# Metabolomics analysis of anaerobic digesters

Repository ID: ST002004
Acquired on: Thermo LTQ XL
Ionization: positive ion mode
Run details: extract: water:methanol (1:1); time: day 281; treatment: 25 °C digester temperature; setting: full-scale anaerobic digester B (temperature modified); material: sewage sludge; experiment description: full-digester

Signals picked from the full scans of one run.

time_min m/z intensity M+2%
8.57 229.154 1.9e4 -
8.57 336.191 1.6e4 -
8.57 114.091 1.4e4 -
8.57 533.841 1.4e4 -
8.57 546.400 1.0e4 -
8.57 150.094 8.1e3 -
8.58 320.258 2.8e4 -
8.58 120.080 1.4e4 -
8.58 254.156 1.2e4 -
8.58 485.763 9.3e3 -
8.58 204.015 8.8e3 -
8.60 302.207 7.2e4 -
8.60 153.090 5.6e4 -
8.60 286.120 2.1e4 -
8.60 286.107 1.9e4 -
8.60 123.093 1.8e4 -
8.60 83.060 1.1e4 -
8.60 475.800 9.0e3 -
8.60 213.159 8.8e3 -
8.61 497.311 1.3e4 -
8.61 566.870 1.0e4 -
8.61 340.163 9.9e3 -
8.63 126.022 2.5e4 -
8.63 543.804 1.4e4 -
8.64 117.113 1.2e5 -
8.64 81.987 2.3e4 -
8.64 350.174 1.1e4 -
8.66 348.289 7.4e4 -
8.66 223.107 1.8e4 -
8.66 130.097 1.3e4 -
8.67 60.044 3.2e5 -
8.67 332.218 4.4e4 -
8.67 533.339 2.3e4 -
8.67 253.118 1.1e4 -
8.67 158.153 9.2e3 -
8.69 126.021 4.0e4 -
8.69 143.048 1.3e4 -
8.70 200.023 3.8e5 -
8.72 316.223 6.3e4 -
8.73 286.106 1.7e4 -
8.73 185.128 1.0e4 -
8.73 166.114 1.0e4 -
8.75 334.179 1.1e4 -
8.75 333.221 9.6e3 -
8.78 64.015 2.2e5 -
8.79 60.044 3.4e5 -
8.79 153.032 1.9e4 -
8.81 130.108 3.0e4 -
8.81 455.347 2.3e4 -
8.81 555.352 2.3e4 -
8.81 114.091 1.2e4 -
8.82 387.260 1.8e4 -
8.82 345.213 1.8e4 -
8.82 417.270 1.1e4 -
8.82 163.968 9.7e3 -
8.84 217.154 1.1e5 -
8.84 165.109 9.4e4 -
8.84 268.098 2.2e4 -
8.84 345.170 1.2e4 -
8.84 541.336 8.8e3 -
8.85 60.055 2.3e4 -
8.85 519.323 1.2e4 -
8.85 187.036 8.5e3 -
8.87 86.096 8.4e4 -
8.87 325.069 1.1e4 -
8.88 364.284 1.3e4 -
8.88 129.102 1.1e4 -
8.88 98.975 9.8e3 -
8.88 105.042 8.8e3 -
8.90 318.202 3.2e4 -
8.90 577.365 1.9e4 -
8.90 312.264 1.5e4 -
8.90 294.144 1.3e4 -
8.90 199.180 7.9e3 -
8.91 235.074 4.6e4 -
8.91 403.254 1.5e4 -
8.91 243.287 1.0e4 -
8.91 183.047 8.0e3 -
8.93 86.096 5.9e4 -
8.93 373.244 3.1e4 -
8.93 342.238 1.3e4 -
8.93 164.116 1.2e4 -
8.93 587.830 1.1e4 -
8.93 143.048 9.9e3 -
8.94 237.123 2.9e4 -
8.94 132.103 1.2e4 -
8.94 551.801 1.0e4 -
8.96 280.129 1.7e4 -
8.96 60.057 1.3e4 -
8.96 398.002 1.1e4 -
8.96 289.113 1.0e4 -
8.96 499.373 9.9e3 -
8.96 204.016 9.8e3 -
8.96 413.275 9.3e3 -
8.96 251.106 8.4e3 -
8.99 140.001 1.8e5 -
8.99 253.118 1.7e4 -
8.99 139.050 1.5e4 -
8.99 288.115 9.4e3 -
8.99 524.305 8.7e3 -
9.00 64.015 2.5e5 -
9.02 286.123 1.4e4 -
9.02 433.265 8.8e3 -
9.03 165.109 7.5e4 -
9.03 81.987 2.4e4 -
9.05 158.996 6.1e4 -
9.05 288.191 2.5e4 -
9.06 233.149 1.8e5 -
9.06 303.210 1.5e4 -
9.08 86.096 7.5e4 -
9.08 112.895 1.8e4 -
9.08 403.255 1.5e4 -
9.08 609.844 1.3e4 -
9.08 215.139 1.2e4 -
9.08 340.163 8.8e3 -
9.09 218.033 2.6e4 -
9.09 411.321 1.2e4 -
9.09 83.060 1.1e4 -
9.09 320.163 9.6e3 -
9.09 595.827 8.9e3 -
9.09 80.993 8.9e3 -
9.11 573.815 8.6e3 -
9.11 162.148 8.3e3 -
9.12 599.378 1.7e4 -
9.12 114.091 1.5e4 -
9.12 164.114 1.4e4 -
9.12 204.995 9.7e3 -
9.14 64.015 3.0e5 -
9.14 123.091 2.6e5 -
9.14 221.095 1.6e4 -
9.14 354.941 9.0e3 -
9.14 480.278 7.9e3 -
9.15 621.392 1.5e4 -
9.15 389.239 1.1e4 -
9.17 254.157 7.9e3 -
9.18 81.987 3.1e4 -
9.18 158.012 2.9e4 -
9.18 204.141 1.8e4 -
9.18 390.299 1.6e4 -
9.18 631.856 1.4e4 -
9.20 179.035 1.0e4 -
9.21 319.136 1.5e4 -
9.21 116.081 7.9e3 -
9.23 196.952 7.7e4 -
9.23 392.315 2.4e4 -
9.23 256.964 1.3e4 -
9.24 140.001 1.8e5 -
9.24 182.081 8.3e4 -
9.24 325.072 3.4e4 -
9.24 479.276 3.0e4 -
9.24 335.110 2.4e4 -
9.24 523.301 2.3e4 -
9.24 222.004 1.7e4 -
9.24 288.118 1.5e4 -
9.24 155.087 1.5e4 -
9.24 275.110 1.3e4 -
9.24 328.223 1.3e4 -
9.24 289.112 1.3e4 -
9.24 105.042 1.0e4 -
9.24 247.166 8.9e3 -
9.24 411.321 8.7e3 -
9.26 117.113 9.9e4 -
9.26 138.938 2.4e4 -
9.26 96.921 1.3e4 -
9.26 60.057 1.2e4 -
9.26 164.116 1.2e4 -
9.26 507.327 1.0e4 -
9.26 229.154 9.6e3 -
9.27 203.138 3.1e5 -
9.27 278.955 2.2e4 -
9.27 653.870 1.2e4 -
9.27 499.372 1.1e4 -
9.27 60.349 9.9e3 -
9.27 243.287 8.5e3 -
9.29 359.228 2.5e4 -
9.29 218.943 8.1e3 -
9.30 158.996 6.2e4 -
9.30 83.060 8.3e3 -
9.32 60.044 3.6e5 -
9.32 297.991 1.9e4 -
9.32 403.254 1.3e4 -
9.32 391.284 1.0e4 -
9.33 165.109 7.8e4 -
9.33 150.058 6.8e4 -
9.33 86.096 3.5e4 -
9.33 180.978 3.4e4 -
9.33 223.107 2.1e4 -
9.33 286.097 1.1e4 -
9.33 158.984 9.8e3 -
9.36 379.136 1.8e4 -
9.38 326.065 2.7e4 -
9.39 336.253 1.5e4 -
9.41 345.170 1.4e4 -
9.41 237.090 1.2e4 -
9.41 346.163 1.2e4 -
9.42 246.144 2.6e4 -
9.42 348.052 1.7e4 -
9.44 179.048 4.9e4 -
9.44 86.096 2.7e4 -
9.44 104.992 2.5e4 -
